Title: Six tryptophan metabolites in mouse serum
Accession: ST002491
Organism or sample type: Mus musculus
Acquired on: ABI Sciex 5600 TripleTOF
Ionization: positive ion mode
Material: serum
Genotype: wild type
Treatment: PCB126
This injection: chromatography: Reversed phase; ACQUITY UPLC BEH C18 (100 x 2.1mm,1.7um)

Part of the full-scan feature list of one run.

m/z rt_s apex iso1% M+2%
597.3030 1086 1.5e3 41 -
611.4013 1086 3.0e2 - -
470.3319 1088 9.9e2 - -
484.3501 1088 7.9e2 - -
362.7703 1088 6.6e2 - -
641.4476 1088 4.4e2 - -
705.5613 1088 3.8e2 - -
118.0860 1088 3.3e2 - -
584.4039 1088 2.9e2 - -
235.1601 1088 2.8e2 - -
381.2432 1091 8.8e2 - -
500.3792 1091 6.2e2 - -
435.2503 1091 5.8e2 - -
371.3148 1091 5.2e2 - -
313.1430 1091 4.9e2 - -
750.5061 1091 4.0e2 - -
502.3815 1093 5.4e2 - -
193.1583 1095 1.6e3 - -
393.1985 1095 1.5e3 - -
615.4051 1095 1.5e3 - -
179.1433 1095 1.3e3 - -
185.1537 1095 1.3e3 - -
598.4300 1095 1.1e3 - -
337.2306 1095 1.0e3 - -
510.3765 1095 1.0e3 - -
304.2184 1095 9.6e2 - -
353.1640 1095 9.3e2 - -
621.4118 1095 9.1e2 - -
352.2350 1095 6.0e2 - -
197.1531 1098 1.8e3 - -
581.4081 1098 1.5e3 - -
297.2431 1098 1.5e3 - -
295.2278 1098 1.4e3 - -
413.2660 1098 1.4e3 45 -
417.2429 1098 1.4e3 - -
352.1698 1098 1.4e3 - -
603.3876 1098 1.3e3 - -
393.2970 1098 1.3e3 - -
459.2261 1098 1.3e3 - -
207.1745 1098 1.3e3 - -
518.3215 1098 1.2e3 - -
199.1694 1098 1.1e3 - -
353.2323 1098 1.1e3 - -
812.5407 1098 1.0e3 - -
304.1772 1098 9.8e2 - -
628.4992 1098 9.4e2 - -
569.3865 1098 9.3e2 - -
377.7421 1098 8.9e2 - -
599.4348 1098 8.2e2 - -
633.4520 1098 8.1e2 - -
785.5088 1098 7.9e2 - -
363.1630 1098 7.7e2 - -
226.1821 1098 7.3e2 - -
542.3225 1098 6.9e2 - -
221.2265 1098 6.8e2 - -
719.5692 1098 6.5e2 - -
169.1222 1098 6.4e2 - -
728.5153 1098 6.3e2 - -
277.2156 1098 5.9e2 - -
175.1478 1098 5.6e2 - -
211.1334 1098 5.5e2 - -
310.1360 1098 4.9e2 - -
399.3081 1098 4.8e2 - -
195.1015 1098 4.6e2 - -
267.1586 1098 3.5e2 - -
375.2275 1100 1.8e3 - -
378.2433 1100 1.8e3 24 -
376.1731 1100 1.4e3 - -
376.2312 1100 1.3e3 - -
389.1804 1100 1.3e3 - -
437.0945 1100 1.2e3 - -
845.5410 1100 1.2e3 - -
844.5315 1100 1.1e3 - -
426.3066 1100 1.1e3 44 -
475.2909 1100 1.1e3 - -
266.1727 1100 1.0e3 - -
547.3513 1100 1.0e3 - -
822.5555 1100 9.5e2 - -
351.2380 1100 8.8e2 - -
781.4978 1100 8.7e2 56 -
184.0723 1100 8.7e2 - -
823.4675 1100 8.5e2 - -
892.5329 1100 8.3e2 - -
870.5471 1100 7.8e2 - -
371.2042 1100 7.7e2 - -
824.5238 1100 7.5e2 - -
717.5602 1100 7.0e2 - -
227.0895 1100 6.8e2 - -
365.1977 1100 6.6e2 - -
457.2311 1100 5.2e2 - -
419.3142 1100 4.6e2 - -
440.3200 1100 4.4e2 - -
869.5300 1100 4.1e2 - -
250.1780 1102 1.7e3 - -
385.3388 1102 1.3e3 - -
603.3832 1102 1.3e3 - -
691.5380 1102 8.7e2 - -
436.2544 1102 7.7e2 - -
483.3510 1102 7.6e2 - -
60.0443 1102 7.3e2 - -
740.5268 1102 6.6e2 - -
528.3743 1102 6.6e2 - -
790.5560 1102 6.5e2 - -
354.2449 1102 6.2e2 - -
872.5549 1102 6.2e2 - -
383.1817 1102 5.4e2 - -
700.4489 1102 5.3e2 - -
498.3277 1102 4.7e2 - -
545.3856 1105 1.3e3 - -
265.2518 1105 8.8e2 - -
584.4718 1105 5.6e2 - -
540.4462 1107 1.3e3 - -
369.2983 1110 1.2e3 - -
391.3425 1110 4.8e2 - -
413.3230 1112 1.1e3 - -
414.3271 1112 5.5e2 - -
368.3389 1112 3.9e2 - -
322.7009 1112 3.0e2 - -
344.2274 1112 2.2e2 - -
678.4706 1114 1.3e3 - -
690.4691 1114 6.6e2 - -
284.2954 1114 4.0e2 - -
157.0834 1114 3.8e2 - -
186.2217 1114 3.5e2 - -
482.3272 1114 3.3e2 - -
370.3549 1114 3.0e2 - -
816.5372 1117 1.8e3 - -
563.3837 1117 5.7e2 - -
468.3206 1117 4.9e2 - -
327.1777 1117 3.9e2 - -
409.3716 1117 3.7e2 - -
283.1756 1117 3.5e2 - -
110.0081 1117 1.9e2 - -
396.2622 1119 6.0e2 - -
385.2777 1119 5.3e2 - -
478.3265 1119 4.3e2 - -
788.5466 1119 4.3e2 - -
485.3491 1119 3.9e2 - -
294.1956 1119 3.8e2 - -
244.1903 1119 2.8e2 - -
325.1771 1121 1.6e3 - -
305.1646 1121 1.4e3 - -
654.3291 1121 9.9e2 - -
580.3608 1121 9.6e2 - -
658.4752 1121 9.4e2 - -
305.6628 1121 9.4e2 - -
642.3733 1121 8.7e2 - -
647.3195 1121 8.6e2 - -
512.3450 1121 7.7e2 - -
384.3382 1121 7.2e2 - -
526.2936 1121 7.1e2 - -
326.1769 1121 6.2e2 - -
357.1884 1121 6.0e2 - -
606.3836 1121 5.3e2 - -
597.3823 1121 5.0e2 - -
445.2397 1121 4.8e2 - -
655.4379 1121 3.9e2 - -
130.9649 1121 3.7e2 - -
861.6086 1121 3.3e2 - -
239.1491 1121 3.3e2 - -
78.9990 1121 3.2e2 - -
337.1068 1121 3.2e2 - -
533.3295 1121 3.1e2 - -
394.3509 1121 2.6e2 - -
847.5543 1124 1.5e3 50 -
293.1970 1124 1.2e3 - -
383.3299 1124 1.2e3 - -
525.3656 1124 1.0e3 - -
458.3540 1124 9.9e2 - -
644.2977 1124 9.7e2 - -
715.9218 1124 9.5e2 130 -
269.1366 1124 9.1e2 - -
383.1816 1124 9.0e2 - -
353.1580 1124 8.4e2 - -
541.4503 1124 6.8e2 - -
553.3594 1124 6.7e2 - -
401.3412 1124 6.6e2 - -
173.0780 1124 6.6e2 - -
526.3675 1124 6.1e2 - -
644.4597 1124 6.0e2 - -
423.2579 1124 6.0e2 - -
384.2961 1124 5.4e2 - -
499.3291 1124 5.3e2 - -
388.2512 1124 5.2e2 - -
332.2093 1124 4.1e2 - -
360.2055 1124 3.5e2 - -
53.0152 1124 3.1e2 - -
385.3457 1126 1.5e3 38 -
408.3681 1126 1.1e3 - -
802.5368 1126 6.7e2 - -
340.3564 1126 6.1e2 - -
399.3111 1126 6.1e2 - -
583.4042 1126 5.3e2 - -
435.3695 1126 5.2e2 - -
641.4479 1126 5.2e2 - -
600.4346 1126 5.2e2 - -
223.9877 1126 4.9e2 - -
503.3144 1126 4.5e2 - -
279.0926 1126 4.2e2 - -
390.2527 1126 4.2e2 - -
97.9995 1126 4.0e2 - -
234.0979 1126 3.8e2 - -
621.4168 1126 3.6e2 - -
186.9812 1126 2.7e2 - -
608.4611 1129 1.6e3 - -
297.2782 1129 4.3e2 - -
140.0683 1129 4.0e2 - -
437.2720 1129 3.7e2 - -
261.1316 1129 3.0e2 - -
872.5671 1129 2.7e2 - -
546.3526 1131 4.7e2 - -
184.0578 1131 4.6e2 - -
471.3355 1131 2.3e2 - -
425.3116 1133 6.8e2 - -
377.2297 1133 5.2e2 - -
568.3392 1133 4.7e2 - -
526.3616 1133 3.8e2 - -
313.9065 1133 3.5e2 - -
544.3389 1133 3.4e2 - -
455.3057 1133 2.3e2 - -
395.3666 1136 5.8e2 - -
664.4587 1136 5.5e2 - -
882.5893 1136 5.2e2 - -
339.3262 1136 4.9e2 - -
500.3353 1136 4.8e2 - -
354.2472 1136 4.7e2 - -
380.2556 1136 4.5e2 - -
539.2746 1136 4.2e2 - -
372.2557 1136 3.9e2 - -
344.2269 1136 2.3e2 - -
727.5367 1138 4.4e2 - -
440.3200 1138 2.4e2 - -
504.3240 1140 9.5e2 - -
487.2973 1143 1.8e3 - -
374.3262 1143 8.8e2 - -
511.3482 1143 6.7e2 - -
454.3035 1143 6.5e2 - -
860.6066 1143 6.1e2 - -
431.2280 1143 4.4e2 - -
541.1774 1143 4.1e2 - -
576.2683 1143 3.8e2 - -
393.2095 1143 3.7e2 - -
412.2867 1143 3.6e2 - -
382.2786 1143 3.5e2 - -
374.2208 1143 3.4e2 - -
842.6016 1143 3.3e2 - -
611.4039 1143 2.8e2 - -
459.2238 1143 2.6e2 - -
323.1841 1143 2.2e2 - -
233.1159 1143 1.7e2 - -
509.2799 1145 1.8e3 - -
376.2739 1145 1.3e3 - -
605.3086 1145 1.3e3 35 -
583.3244 1145 1.1e3 38 -
510.2837 1145 1.1e3 - -
410.2109 1145 1.1e3 - -
335.1257 1145 1.0e3 29 -
488.3010 1145 9.8e2 - -
536.3689 1145 7.7e2 - -
413.2191 1145 7.4e2 - -
319.2630 1145 7.2e2 - -
848.5617 1145 6.9e2 - -
493.2492 1145 6.9e2 - -
605.3887 1145 6.6e2 - -
247.2426 1145 6.5e2 - -
532.3532 1145 6.5e2 - -
283.2630 1145 6.5e2 - -
410.2768 1145 6.4e2 - -
421.2331 1145 6.2e2 - -
452.2220 1145 5.8e2 - -
533.3548 1145 5.2e2 - -
411.2731 1145 5.1e2 - -
411.2172 1145 5.1e2 - -
337.2735 1145 4.7e2 - -
272.1566 1145 4.6e2 - -
481.2995 1145 4.3e2 - -
236.1630 1145 4.2e2 - -
209.9343 1145 3.8e2 - -
332.2133 1145 3.7e2 - -
283.1737 1145 3.4e2 - -
568.3040 1145 3.3e2 - -
584.4013 1145 3.1e2 - -
214.1145 1145 3.1e2 - -
563.3755 1145 2.9e2 - -
241.1418 1145 2.9e2 - -
435.2485 1145 2.8e2 - -
274.1703 1145 2.7e2 - -
699.4855 1145 2.6e2 - -
366.1386 1145 2.6e2 - -
365.2547 1145 2.6e2 - -
211.1329 1145 2.4e2 - -
149.0232 1145 2.2e2 - -
405.2885 1145 2.0e2 - -
600.3988 1148 1.7e3 - -
623.3176 1148 1.1e3 54 -
554.2882 1148 8.7e2 40 -
536.2777 1148 6.4e2 - -
344.2758 1148 5.3e2 - -
601.3357 1148 4.6e2 - -
490.3074 1148 3.7e2 - -
327.1409 1148 3.5e2 - -
398.1895 1148 3.3e2 - -
573.3036 1148 2.6e2 - -
183.9641 1148 2.4e2 - -
101.0596 1148 1.6e2 - -
645.2998 1150 1.2e3 17 -
269.2478 1150 9.8e2 - -
436.3297 1150 6.6e2 - -
329.1575 1150 5.8e2 - -
424.2907 1150 4.9e2 - -
251.2383 1150 3.9e2 - -
137.9639 1150 3.9e2 - -
432.2665 1150 3.4e2 - -
816.5788 1150 3.3e2 - -
473.2669 1150 3.2e2 - -
365.1349 1150 3.0e2 - -
225.9119 1150 2.9e2 - -
360.2103 1150 2.5e2 - -
641.4453 1155 2.5e2 - -
158.0031 1155 1.3e2 - -
144.9821 1157 3.0e2 - -
105.9537 1157 2.3e2 - -
294.1966 1157 2.0e2 - -
658.4787 1157 1.4e2 - -
402.2188 1157 1.3e2 - -
352.2414 1159 4.2e2 - -
385.2235 1159 4.1e2 - -
55.0087 1159 3.4e2 - -
279.0942 1159 3.3e2 - -
245.8797 1159 2.9e2 - -
121.9678 1159 2.3e2 - -
130.1592 1159 2.3e2 - -
61.0075 1159 2.0e2 - -
258.1387 1159 1.6e2 - -
67.9355 1159 1.1e2 - -
53.8444 1159 1.1e2 - -
109.9631 1159 1.1e2 - -
91.0139 1162 1.0e2 - -
184.8842 1164 1.8e2 - -
149.9877 1164 1.5e2 - -
172.9565 1169 1.3e3 - -
284.8342 1169 8.5e2 - -
286.8314 1169 5.9e2 - -
212.8814 1169 4.5e2 - -
282.9112 1169 4.2e2 - -
302.7996 1169 3.5e2 - -
384.7621 1169 3.3e2 - -
132.9316 1169 2.4e2 - -
298.8579 1169 2.4e2 - -
599.4371 1169 2.2e2 - -
330.8170 1169 2.1e2 - -
61.0398 1169 1.9e2 - -
448.2944 1169 1.9e2 - -
133.9268 1171 1.9e3 9 -
213.8890 1171 1.1e3 - -
172.9771 1171 9.8e2 - -
370.8350 1171 7.8e2 - -
239.8887 1171 6.8e2 - -
410.7596 1171 6.2e2 - -
348.7836 1171 5.6e2 - -
360.8115 1171 4.4e2 - -
312.8279 1171 4.3e2 - -
391.7853 1171 3.9e2 - -
254.9155 1171 3.4e2 - -
431.7531 1171 3.4e2 - -
479.7079 1171 3.3e2 - -
377.7884 1171 3.3e2 - -
508.7132 1171 2.9e2 - -
150.9299 1171 2.8e2 - -
468.3260 1171 2.8e2 - -
313.8149 1171 2.7e2 - -
388.7298 1171 2.5e2 - -
429.7565 1171 2.3e2 - -
240.8902 1171 2.0e2 - -
126.9697 1174 1.0e3 - -
358.8116 1174 9.6e2 - -
274.8581 1174 4.8e2 - -
270.8868 1174 4.8e2 - -
434.7134 1174 4.7e2 - -
359.8139 1174 4.5e2 - -
387.8146 1174 3.9e2 - -
275.8639 1174 2.9e2 - -
473.2735 1174 2.1e2 - -
163.0766 1174 1.7e2 - -
353.8327 1174 1.6e2 - -
420.7878 1176 8.0e2 - -
95.9529 1176 6.9e2 - -
90.4895 1176 6.1e2 - -
219.8990 1176 3.8e2 - -
271.8929 1176 2.9e2 - -
71.4890 1176 2.4e2 - -
104.9579 1178 7.7e2 - -
244.8673 1178 6.3e2 - -
127.4570 1178 5.0e2 - -
81.9993 1178 4.0e2 - -
98.4485 1178 2.7e2 - -
70.9414 1178 2.4e2 - -
109.9435 1181 1.4e3 - -
513.8182 1181 1.1e3 - -
480.7172 1181 1.0e3 - -
